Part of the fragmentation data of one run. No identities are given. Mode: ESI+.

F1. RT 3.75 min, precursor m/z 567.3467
weak (up to 10%):
213.0425 255.1161
medium (10 to 30%):
127.0370 129.0647 167.0825 178.1676 186.1212 242.1135 249.0600 263.0002 318.0922 327.1986 337.1604 355.1184 355.1982 356.2029 426.2744 454.2660 455.2761 564.7271
strong (over 30%):
224.1004 567.3489

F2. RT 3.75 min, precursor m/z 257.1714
weak (up to 10%):
119.0840 139.0363 149.0106 176.9992 177.1169 182.1248 216.1436 226.1200 233.1146 239.1564 255.1672
strong (over 30%):
257.1717

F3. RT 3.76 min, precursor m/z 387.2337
weak (up to 10%):
91.0543 117.0488 177.0496 185.0927 189.0534 207.0578 210.0707 222.0382 225.0378 230.0511 261.0290 267.2091 269.1318 270.1424 292.0566 353.1177 364.0736 367.2536 369.8604 377.1158 385.2236
strong (over 30%):
387.2339

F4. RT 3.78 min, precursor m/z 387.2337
weak (up to 10%):
95.0801 111.0770 117.0847 121.0988 127.0624 131.0800 147.1140 149.0953 173.1194 176.9877 191.0213 208.0680 229.1411 232.0379 271.1530 295.2463 301.0331 319.2278 368.2369 369.0812 377.0756
strong (over 30%):
387.2310

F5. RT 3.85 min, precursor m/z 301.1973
weak (up to 10%):
95.0806 155.1044 166.9435 167.1084 187.0740 195.1114 199.0589 202.0489 202.9893 227.1444 228.1800 251.0756 277.0151 284.1850 287.1700
medium (10 to 30%):
293.1371
strong (over 30%):
301.1973

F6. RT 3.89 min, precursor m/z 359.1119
weak (up to 10%):
147.0404 173.1352 181.0052 204.0538 217.0813 219.0172 226.1451 241.0713 256.1043 298.0789 345.0955 347.0703
medium (10 to 30%):
120.0788 124.0823 200.0465 225.1062 284.1449 301.0699 314.0482 326.9837 344.0801
strong (over 30%):
329.0644

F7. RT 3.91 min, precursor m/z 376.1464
weak (up to 10%):
144.0831 153.0647 170.0641 213.0905 214.0792 231.0774 232.0804 245.0878 254.0517 286.0912 290.0932 305.1082 317.0868 341.6875 347.1870 348.1410 366.6739 367.0049 373.6806 374.1550
strong (over 30%):
130.0652 376.1451

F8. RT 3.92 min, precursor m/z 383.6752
weak (up to 10%):
86.0993 130.0632 145.0260 194.0694 210.0700 229.0682 245.0468 292.1148 313.1330 320.1364 321.0625 327.1284 351.0231 360.6712 361.1668 365.6610 368.6658 369.6768 370.6683 374.6716
medium (10 to 30%):
375.1732
strong (over 30%):
383.6743

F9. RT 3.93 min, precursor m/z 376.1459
weak (up to 10%):
85.0269 117.0496 130.0439 131.0649 146.9950 158.0556 168.0531 170.0496 177.1066 185.0759 233.0863 255.0612 269.1069 270.0807 283.1158 296.1582 299.0706 362.1446 367.1452 374.1595
medium (10 to 30%):
130.0634
strong (over 30%):
376.1461

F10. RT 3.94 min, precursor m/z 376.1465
weak (up to 10%):
98.0597 131.0667 170.0579 171.0643 184.0303 196.0747 205.0816 232.0759 251.0471 268.0952 299.0742 299.1490 312.1163 316.1003 327.1339 329.1155 334.1089 345.0460 356.1683 360.0856
medium (10 to 30%):
130.0646
strong (over 30%):
376.1465

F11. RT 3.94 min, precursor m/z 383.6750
weak (up to 10%):
97.0263 137.1003 141.1515 148.0728 154.0558 205.1495 217.1593 219.0059 239.1034 246.0982 250.0697 259.1252 261.1262 290.0862 299.1002 304.1359 327.2048 360.6726 362.1483 368.2510
medium (10 to 30%):
374.6732
strong (over 30%):
383.6758

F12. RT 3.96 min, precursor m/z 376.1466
weak (up to 10%):
97.0273 133.1042 145.0777 146.0587 194.0420 206.7858 218.0859 251.0627 256.1045 263.0912 271.0924 293.1369 304.0533 308.0996 323.1011 327.1313 331.0824 347.1771 359.1222 367.1430
strong (over 30%):
130.0630 376.1478

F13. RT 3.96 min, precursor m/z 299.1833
weak (up to 10%):
160.1342 181.0945 184.0509 282.1813 286.0367 292.0749 297.2903
medium (10 to 30%):
297.1695
strong (over 30%):
299.1794

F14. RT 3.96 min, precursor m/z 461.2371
weak (up to 10%):
83.0496 180.1403 236.1181 266.0632 281.1331 315.1932 358.0324 377.1534 393.1829 423.2490 459.2945
medium (10 to 30%):
91.0525 93.0733 145.1004 189.1271 207.1327 282.1740 293.1466 299.1886 425.2654 430.2375
strong (over 30%):
281.1763

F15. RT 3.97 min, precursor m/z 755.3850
weak (up to 10%):
137.0944 166.0958 187.0913 207.0607 207.1348 227.0542 231.0530 241.0948 303.1003 338.2300 345.0544 347.0578 349.2353 444.1424 463.3363 490.3268 752.3738
medium (10 to 30%):
337.2383 443.3135 489.3236 507.3333
strong (over 30%):
165.0904

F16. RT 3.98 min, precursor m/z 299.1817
weak (up to 10%):
100.0694 113.0927 202.9486 228.1288 229.8723 253.2053 297.1732 297.2469
medium (10 to 30%):
81.0700 286.0414 286.1351
strong (over 30%):
299.1816

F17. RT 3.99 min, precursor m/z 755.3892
weak (up to 10%):
83.0481 135.1184 149.0938 177.0540 269.1707 337.2315 338.2427 349.2329 443.3128 491.3126 656.0903 751.3816 752.4385
medium (10 to 30%):
345.0625 346.0698 443.1276 444.1316 445.1367 489.3188 490.3295 507.3365
strong (over 30%):
165.0903

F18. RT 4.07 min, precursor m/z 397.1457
weak (up to 10%):
135.0769 152.0794 153.0161 157.0954 173.0118 204.7988 219.1769 236.1007 244.9865 249.0752 297.0742 303.1212 332.1170 344.1249 347.0789 350.6619 361.1983 367.1634 369.1907
medium (10 to 30%):
325.1239 327.1350
strong (over 30%):
397.1479

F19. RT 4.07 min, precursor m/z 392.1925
weak (up to 10%):
127.0357 141.0121 143.0706 160.0739 179.0444 202.9874 216.1315 229.0850 251.0897 285.0374 312.9230 341.0495 357.2129 374.2534 379.2632 386.0308 389.1610
medium (10 to 30%):
100.0408 171.0616 201.0904 228.9799
strong (over 30%):
99.0444

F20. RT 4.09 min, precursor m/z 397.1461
weak (up to 10%):
131.0028 131.0723 193.1265 218.0247 219.0152 239.1509 246.1249 251.0904 255.0153 267.9023 284.1820 309.1024 326.1168 374.6667
medium (10 to 30%):
325.1297
strong (over 30%):
397.1448

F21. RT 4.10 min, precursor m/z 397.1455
weak (up to 10%):
140.0663 326.1291 355.1037 368.1201 381.2965
medium (10 to 30%):
97.1008 134.9972 156.0345 196.0694 242.1595 251.2200 253.1518 325.1301
strong (over 30%):
397.1455

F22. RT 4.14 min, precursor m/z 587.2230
weak (up to 10%):
127.0361 160.1208 171.1121 202.1262 226.1281 243.2105 301.1200 407.1911 504.2276 587.2222
medium (10 to 30%):
117.0709 131.0851 178.1310 201.1271 267.1269 285.1537 303.2557 339.1712 371.1494
strong (over 30%):
159.1155 177.1285 389.1608

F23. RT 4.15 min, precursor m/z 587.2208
weak (up to 10%):
77.0455 95.0816 105.0682 160.0785 252.1099 267.1390 303.2564 372.1481 375.1203 407.1681
medium (10 to 30%):
127.0371 147.1193 160.1201 183.1145 201.1275 321.2656 339.1634 367.2249 371.1505 389.1590
strong (over 30%):
159.1156 177.1261

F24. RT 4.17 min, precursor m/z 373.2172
weak (up to 10%):
119.0865 129.0323 133.0915 156.0372 167.0210 177.0838 191.0289 213.0082 250.0106 293.1376 299.1349 318.0961 320.1331 329.2320 331.1575 338.2491 345.1492 357.2134 365.6555 371.0976
medium (10 to 30%):
365.1539
strong (over 30%):
373.2177

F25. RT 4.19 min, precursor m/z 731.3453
medium (10 to 30%):
120.0383 124.0745 167.1082 177.0294 187.1094 190.1695 211.1470 247.1527 282.0994 375.0975 476.1508 483.1311 555.7685 570.3071 623.2098 711.3240 726.8387 728.3573 729.3184 729.3994
strong (over 30%):
207.0668 731.3417

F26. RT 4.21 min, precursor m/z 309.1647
weak (up to 10%):
81.0777 90.9540 98.9778 117.0883 119.0867 147.0797 147.1112 149.1334 159.1134 171.1077 177.1311 191.1353 201.0065 202.1018 221.0769 245.1884 247.2029 258.7237 273.1796 275.2031 291.1202
strong (over 30%):
309.1658

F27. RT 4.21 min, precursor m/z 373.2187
weak (up to 10%):
123.0403 149.0051 155.0178 177.0403 203.0555 206.9897 237.0923 244.0970 245.0965 253.1351 264.1569 268.9995 271.0582 284.1264 301.1790 309.1054 313.1982 318.1154 326.1117 327.1173 333.1230
strong (over 30%):
373.2178

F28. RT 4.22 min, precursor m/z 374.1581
medium (10 to 30%):
107.0975 149.0109 181.0206 181.0831 183.0744 184.0901 244.0972 252.0927 261.0188 269.1143 269.1783 284.1164 285.0852 293.0667 311.0538 319.1002 327.1300 333.1199 365.1538 366.6525
strong (over 30%):
325.1204 374.1588

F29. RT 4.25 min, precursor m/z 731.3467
weak (up to 10%):
81.0685 130.0363 162.0348 172.0325 174.1178 207.0657 253.1533 270.1342 308.1006 347.0819 353.1479 366.1398 369.1105 369.1375 373.1265 531.2090 566.2860 569.3036 592.2065 717.9407 729.3492
strong (over 30%):
731.3495

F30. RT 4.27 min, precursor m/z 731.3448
weak (up to 10%):
123.1091 127.0358 133.0984 191.1025 207.0641 229.1382 269.0885 303.1280 365.1076 370.2751 433.3290 471.2114 559.6246 655.3506 663.4854 667.2350 727.2029 728.4320 729.8082
medium (10 to 30%):
221.0769 569.2988
strong (over 30%):
731.3467

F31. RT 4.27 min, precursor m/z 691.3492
weak (up to 10%):
91.0399 159.0251 195.1256 239.1857 430.3052 471.2749 512.2891
medium (10 to 30%):
151.1142 159.1161 173.0500 193.1218 219.1168 270.1768 339.1790 349.2390 350.2413 385.2744 413.2214 431.2304 511.2917 575.2673
strong (over 30%):
269.1734

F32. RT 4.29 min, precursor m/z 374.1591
weak (up to 10%):
118.0286 135.0775 158.9967 167.0206 237.0599 252.0687 285.1308 293.0595 312.1186 365.6563
medium (10 to 30%):
161.0725 176.9994 180.0739 199.1212 237.0860 285.0992 293.1341
strong (over 30%):
244.0950 252.0937 325.1242 333.1169 374.1620

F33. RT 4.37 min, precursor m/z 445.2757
weak (up to 10%):
102.0665 117.0921 166.1605 175.0231 175.1224 177.0540 225.0784 229.0597 237.1539 261.1238 266.1095 271.0743 273.0997 296.1300 321.1530 375.6548 389.0465 401.1095 426.2524 442.6821 443.2653
strong (over 30%):
445.2755

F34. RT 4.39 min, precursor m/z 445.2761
weak (up to 10%):
97.0680 114.0604 117.0962 156.1056 199.1532 201.1335 213.0716 233.1739 237.0256 241.1157 263.1269 271.0616 313.2036 315.1770 323.0412 374.0759 397.1355 419.9169 424.7270 442.2578 443.2022
strong (over 30%):
445.2753

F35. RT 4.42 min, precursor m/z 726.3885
medium (10 to 30%):
85.0298 113.1045 154.0839 163.1068 270.1715 273.1756 275.2047 336.0515 350.2301 352.0935 355.2090 457.1979 619.2653 680.3837 722.8377
strong (over 30%):
255.1561 269.1714 349.2290 351.0804 679.3843 723.3712 724.3818

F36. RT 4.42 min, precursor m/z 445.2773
weak (up to 10%):
144.0737 145.0605 159.9474 176.0671 219.1668 233.1806 239.1474 244.7314 271.1546 301.0522 319.2091 340.2018 359.1315 361.2119 372.0827 395.1806 396.0725 421.1471 425.3049 443.2487
medium (10 to 30%):
364.1535
strong (over 30%):
445.2742

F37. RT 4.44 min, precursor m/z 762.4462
weak (up to 10%):
211.0647 266.1403 413.1326 419.0086 600.7457 681.4036 704.2502
medium (10 to 30%):
81.0728 165.0929 177.1102 355.1129 475.3425 480.3587 498.3639 501.3281 517.2978 723.4124 724.4083
strong (over 30%):
133.0846 479.3568 497.3697 762.4459

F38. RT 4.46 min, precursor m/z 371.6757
weak (up to 10%):
212.1102 258.1188 285.1436 286.1408 298.1538 299.1229 312.1640 326.6646 327.1558 327.6511 328.1479 335.6617 339.6833 340.6545 341.1601 342.1408 350.6620 360.0912 362.6675 365.6709
medium (10 to 30%):
349.6617
strong (over 30%):
371.6754

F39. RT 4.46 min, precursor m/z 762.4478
medium (10 to 30%):
81.0295 133.0870 145.0473 157.0987 267.0773 371.6706 380.1723 420.2788 448.6701 480.3779 497.3596 497.4081 498.3741 542.3525 633.2495 682.4246 717.0748 758.8594
strong (over 30%):
89.0576 479.3567 723.4082 762.4535

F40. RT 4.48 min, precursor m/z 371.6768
weak (up to 10%):
163.0659 165.0553 181.0144 220.1094 299.0551 314.0838 340.6550 345.0940 359.0998 359.1217 360.0827 362.6653
medium (10 to 30%):
199.0256 315.0834 316.0871 327.0482 344.0818 349.6633 357.0971 358.1049
strong (over 30%):
343.0819 371.6776

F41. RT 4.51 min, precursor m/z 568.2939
weak (up to 10%):
100.0540 149.0237 189.1100 215.1446 216.1804 261.1573 280.0650 283.0916 298.0705 300.1107 307.1223 343.1351 352.1671 358.1039 466.2399 501.2358 557.7126 565.2137
medium (10 to 30%):
347.1657 551.2714
strong (over 30%):
99.0433 568.2976

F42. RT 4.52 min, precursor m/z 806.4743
medium (10 to 30%):
89.0579 179.1756 191.9788 193.1177 271.1507 308.0870 369.2061 373.1358 494.1438 523.3992 524.3860 524.4037 525.3840 649.2807 649.3478 653.3421 767.4405 788.3925 794.3560 804.3262
strong (over 30%):
541.3982 806.4745

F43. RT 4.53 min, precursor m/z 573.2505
weak (up to 10%):
119.0899 141.0945 185.1255 213.0721 214.1347 220.1174 226.1073 253.2308 272.8772 273.2456 287.2358 326.0909 377.1299 423.2121 426.2109 454.6644 464.2109 475.1167 556.7468 570.3172 571.2678
strong (over 30%):
573.2501

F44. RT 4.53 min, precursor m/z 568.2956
medium (10 to 30%):
95.0831 119.0909 153.1634 202.0834 208.0667 229.0886 231.0674 266.0989 307.0614 312.0580 320.9840 321.1605 325.1256 347.1729 348.1776 357.0060 369.0715 375.3027 391.1861 558.2488 568.2966
strong (over 30%):
99.0422

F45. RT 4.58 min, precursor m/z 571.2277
weak (up to 10%):
85.0272 99.0438 105.0683 109.0278 115.0533 117.0700 127.0379 131.0820 147.0542 147.1187 148.0556 160.1184 161.1212 177.1269 183.1122 305.1636 324.1775 527.2377 569.2952
medium (10 to 30%):
159.1161 323.1750
strong (over 30%):
571.2280

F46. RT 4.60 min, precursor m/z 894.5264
weak (up to 10%):
103.0402 145.0386 163.0524 207.0666 271.0841 289.0978 397.1100 795.1765
medium (10 to 30%):
133.0837 177.1092 307.0976 345.0635 346.0613 347.0791 433.1356 444.1473 611.4373 629.4406 855.4937
strong (over 30%):
127.0369 443.1335 894.5233

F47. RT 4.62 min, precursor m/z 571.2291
weak (up to 10%):
109.1084 116.0632 127.0378 147.0559 166.0532 166.0936 169.0750 201.1272 323.1350 324.1801 371.1576 425.0592 479.2638 528.2419 559.7469 564.1234 567.7803
medium (10 to 30%):
117.0666 159.1172 323.1772
strong (over 30%):
569.2889 571.2296

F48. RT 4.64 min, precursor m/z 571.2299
weak (up to 10%):
129.0732 146.1059 159.1212 160.1207 175.0885 185.1077 192.0747 195.1335 267.2049 317.2032 348.1422 389.1593 407.2250 431.1846
medium (10 to 30%):
117.0705 177.1216 321.1697 323.1725 393.1674 568.3301
strong (over 30%):
569.2936 571.2218

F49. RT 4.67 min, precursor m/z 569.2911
weak (up to 10%):
75.0459 99.0790 117.0322 127.0427 147.0502 234.1086 262.0664 298.6743 299.1101 319.2348 323.1960 347.2147 353.0555 359.1778 408.2398 429.0997 472.2071 473.1481 566.2916 567.1891 567.2729
strong (over 30%):
569.2921

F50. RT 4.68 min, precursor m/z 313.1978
weak (up to 10%):
105.0349 121.0592 132.0546 132.1008 145.1048 149.0597 183.0984 184.1004 225.0393 279.0951
medium (10 to 30%):
131.0437
strong (over 30%):
313.1979

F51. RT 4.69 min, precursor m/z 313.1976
weak (up to 10%):
127.0400 147.0997 151.0369 221.9225 238.1413 254.1377 261.9015 310.1616
medium (10 to 30%):
131.0502
strong (over 30%):
313.1978

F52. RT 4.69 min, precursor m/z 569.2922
weak (up to 10%):
156.0362 198.0545 201.1115 250.1586 251.0973 312.0520 371.2327 404.2875 417.0443 443.1355 471.8026 480.2667 521.6978 525.5101 526.4945 534.6586 538.8295 567.3205
medium (10 to 30%):
316.2103 377.1636 567.2808
strong (over 30%):
569.2923

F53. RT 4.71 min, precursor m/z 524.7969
medium (10 to 30%):
97.0322 105.0192 133.0934 210.1117 231.0463 232.0463 233.0685 249.0562 252.0817 269.1789 278.0946 391.2237 391.2501 402.0768 405.2000 416.7605 503.2370
strong (over 30%):
85.0275 127.0387 380.7804 383.2481 400.2361

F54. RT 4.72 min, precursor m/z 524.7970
medium (10 to 30%):
85.0306 105.0178 127.0356 145.0483 193.1245 231.0524 243.1739 249.0609 259.2152 260.2080 277.1754 278.2174 279.2206 318.2024 359.1113 380.7730 383.7545 394.2806 400.2393 445.2246 517.5262
strong (over 30%):
277.2142

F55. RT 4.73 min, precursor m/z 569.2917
weak (up to 10%):
131.0742 153.0836 157.9895 177.0337 232.1352 236.0491 279.1570 291.1204 294.0604 305.2612 317.2133 330.1858 368.2446 417.1636 424.8023 431.6905 457.1829 458.5533 473.6808 479.2894 550.1110
strong (over 30%):
569.2906

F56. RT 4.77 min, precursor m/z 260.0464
weak (up to 10%):
84.0404 134.0086 167.0026 195.0957 198.9921 228.0087 243.0513
medium (10 to 30%):
158.0247 186.0272 196.0360 206.9843 207.0463 209.0139 229.0207 238.0895
strong (over 30%):
195.0343 223.0654 224.0636 225.0413 226.0431 227.0390 260.0489

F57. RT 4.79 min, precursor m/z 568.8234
medium (10 to 30%):
135.1151 235.0996 402.7728 407.2364 427.2680 444.2715 457.2017
strong (over 30%):
85.0285 97.0978 127.0381 145.0470 254.1418 269.1741 424.7997 425.2982 425.7983 427.7819 427.8120 445.2607 471.2233 566.8478 567.2784

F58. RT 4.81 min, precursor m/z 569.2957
weak (up to 10%):
127.0414 133.0940 189.0471 205.0182 211.0790 231.0287 253.1031 254.1307 265.0874 331.2320 373.1382 423.6716 427.2839 435.2564 436.2842 438.2833 438.7928 447.8095 479.2581 567.2692
medium (10 to 30%):
177.0563
strong (over 30%):
569.2943

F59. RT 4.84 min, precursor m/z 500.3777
weak (up to 10%):
99.0790 154.0058 193.1193 283.1125 309.2351 497.2428
medium (10 to 30%):
85.0270 182.9980 201.0671 234.1742 251.1832 372.6531 410.1258 410.2871 466.1901 475.0906 484.3484
strong (over 30%):
117.0881 175.1287 233.1755 483.3545 500.3841

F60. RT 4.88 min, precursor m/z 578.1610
weak (up to 10%):
109.0882 279.1448 333.2334 365.3684
medium (10 to 30%):
97.0288 228.0362 259.2055 299.0541 341.0628 351.2456 357.0617 373.0677 373.1326 379.0657 386.0833 394.0979 395.0921 395.1241 488.7510 559.4135
strong (over 30%):
371.0574 578.1609

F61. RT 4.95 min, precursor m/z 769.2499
weak (up to 10%):
221.1161 255.0338 271.0828 329.0646 365.0614 381.0829 393.2527 395.0275 398.1258 415.1400 425.2341 428.1184 459.1589 468.5058 518.1715 519.3344 695.3001 710.2244 766.8503
medium (10 to 30%):
396.1122 397.1241
strong (over 30%):
395.1100

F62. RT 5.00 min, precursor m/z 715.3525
weak (up to 10%):
103.0765 133.1010 185.0414 243.0978 267.1031 331.0865 347.0882 351.2484 353.2599 364.0921 437.1249 438.1255 493.1548 521.1833 553.3008 554.2942 563.2284 646.2659 685.3493 712.3609 713.3418
strong (over 30%):
715.3521

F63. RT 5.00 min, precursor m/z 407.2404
weak (up to 10%):
167.0000 168.0419 193.1236 195.1185 229.1232 255.8977 279.2231 296.0300 315.0988 316.1017 320.9988 333.0178 334.9612 345.0945 357.1857 367.1811 376.0710 387.1103 405.1709 405.2678
medium (10 to 30%):
405.2238
strong (over 30%):
407.2407

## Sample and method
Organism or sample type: Citrus sinensis
MS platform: maXis 4G
Extract: ethanol (100%)
Material: leaf
Title: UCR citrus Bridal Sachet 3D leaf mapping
